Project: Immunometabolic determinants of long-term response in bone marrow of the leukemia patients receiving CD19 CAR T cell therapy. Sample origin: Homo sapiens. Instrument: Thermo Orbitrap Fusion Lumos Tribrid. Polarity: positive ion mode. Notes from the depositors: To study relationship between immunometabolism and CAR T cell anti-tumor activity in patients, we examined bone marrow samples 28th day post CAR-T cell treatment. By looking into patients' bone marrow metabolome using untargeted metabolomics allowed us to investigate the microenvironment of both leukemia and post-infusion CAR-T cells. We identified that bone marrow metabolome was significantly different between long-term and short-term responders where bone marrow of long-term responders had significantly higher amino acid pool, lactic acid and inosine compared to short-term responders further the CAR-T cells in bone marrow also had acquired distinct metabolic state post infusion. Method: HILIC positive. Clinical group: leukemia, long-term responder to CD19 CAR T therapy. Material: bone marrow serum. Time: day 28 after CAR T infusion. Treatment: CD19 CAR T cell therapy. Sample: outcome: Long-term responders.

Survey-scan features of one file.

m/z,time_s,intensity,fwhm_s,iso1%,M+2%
124.0869,561,4.0e5,4,-,-
203.1503,561,2.8e5,9,-,-
85.0760,561,2.5e5,9,-,-
334.1246,561,2.3e5,3,-,-
358.1022,561,1.8e5,4,-,-
103.0947,561,1.8e5,7,-,-
111.0553,561,9.7e5,16,-,-
88.0757,561,2.8e5,17,-,-
108.0556,561,2.7e5,12,-,-
289.0443,561,1.8e5,5,-,-
277.0287,561,1.6e5,5,-,-
155.0791,562,3.7e5,6,-,-
255.0469,562,3.0e5,6,-,-
191.0767,562,2.9e5,5,-,-
142.9386,562,2.3e5,10,-,-
164.9205,562,1.7e5,5,-,-
304.1618,562,1.6e6,2,11,-
355.0742,563,8.5e5,3,-,-
298.1376,563,4.5e5,3,-,-
223.0749,563,3.0e5,4,-,-
177.0610,563,2.4e5,5,-,-
126.1365,564,1.4e6,9,-,-
178.0588,564,6.6e5,18,-,-
104.9923,564,6.4e5,8,-,-
448.1677,564,3.4e5,2,-,-
249.0719,564,2.5e5,3,-,-
377.0561,564,2.5e5,2,-,-
200.0407,564,1.7e5,4,-,-
83.0604,564,8.1e5,29,-,-
262.1400,564,7.4e5,3,-,-
139.9879,564,6.0e5,5,-,-
232.1406,564,2.8e5,4,-,-
284.1219,564,2.5e5,3,-,-
290.1463,564,1.9e5,3,-,-
326.1824,564,1.9e5,4,-,-
470.1494,564,1.9e5,2,-,-
202.0002,564,1.7e5,20,-,-
106.0862,565,6.0e5,9,-,-
184.0734,565,2.3e5,12,-,-
178.2879,565,1.8e5,3,-,-
275.1715,566,6.5e5,3,14,-
342.0165,566,6.4e5,4,-,-
124.0869,566,4.7e5,12,-,-
163.1077,567,7.6e5,4,6,-
122.0812,567,2.1e5,25,-,-
120.0112,567,1.8e5,5,-,-
157.0738,567,1.7e5,13,-,-
284.9952,567,1.2e6,10,7,10
118.0862,567,5.4e5,4,-,-
320.0049,567,1.9e5,6,-,-
399.1448,568,3.2e5,6,-,-
80.1310,569,8.3e5,14,-,-
125.1073,569,6.9e5,27,-,-
139.9879,569,6.1e5,5,-,-
306.9772,569,2.8e5,12,-,-
186.0986,569,2.5e5,6,-,-
104.9923,569,7.9e5,5,-,-
392.0559,569,6.3e5,2,16,-
106.0862,569,5.5e5,14,-,-
266.1730,569,1.6e5,15,-,-
126.1365,570,1.3e6,15,-,-
74.0964,570,7.3e5,34,5,-
427.0953,571,4.0e5,3,18,-
677.2372,571,6.1e5,2,-,-
175.0535,571,1.8e5,24,-,-
268.9985,572,1.8e5,14,-,-
142.9481,573,2.9e5,6,-,-
133.0972,574,1.4e6,4,-,-
309.1659,574,6.9e5,4,14,-
139.9879,574,6.6e5,12,-,-
280.9544,574,2.7e5,14,-,-
200.0406,574,1.8e5,12,-,-
142.9481,575,3.2e5,8,-,-
186.9954,576,3.2e5,14,-,-
80.1310,577,8.6e5,75,-,-
124.0869,577,4.0e5,6,-,-
110.0712,577,1.4e6,2,-,-
325.1608,577,7.4e5,3,13,-
154.9774,577,6.9e5,49,-,-
196.0040,577,3.5e5,48,-,-
241.0241,577,3.1e5,8,-,-
262.9817,577,2.7e5,12,-,-
347.1426,577,2.1e5,4,-,-
180.9785,578,4.4e5,15,-,-
198.9512,578,1.8e5,19,-,-
164.9300,578,1.6e5,10,-,-
173.0785,579,9.3e5,21,-,-
110.0713,579,1.0e6,4,-,-
116.0706,579,6.2e5,5,-,-
313.2352,579,5.0e5,22,20,-
327.2508,579,2.4e5,10,18,-
357.2612,579,1.9e5,8,-,-
341.2663,579,1.5e5,6,18,-
487.2132,583,3.8e5,3,21,-
126.1364,584,1.2e6,6,-,-
125.0245,586,2.4e5,2,-,-
123.0403,587,7.1e5,2,-,-
126.1365,588,1.1e6,5,-,-
469.0184,588,3.1e5,7,-,-
348.0392,588,2.9e5,11,-,-
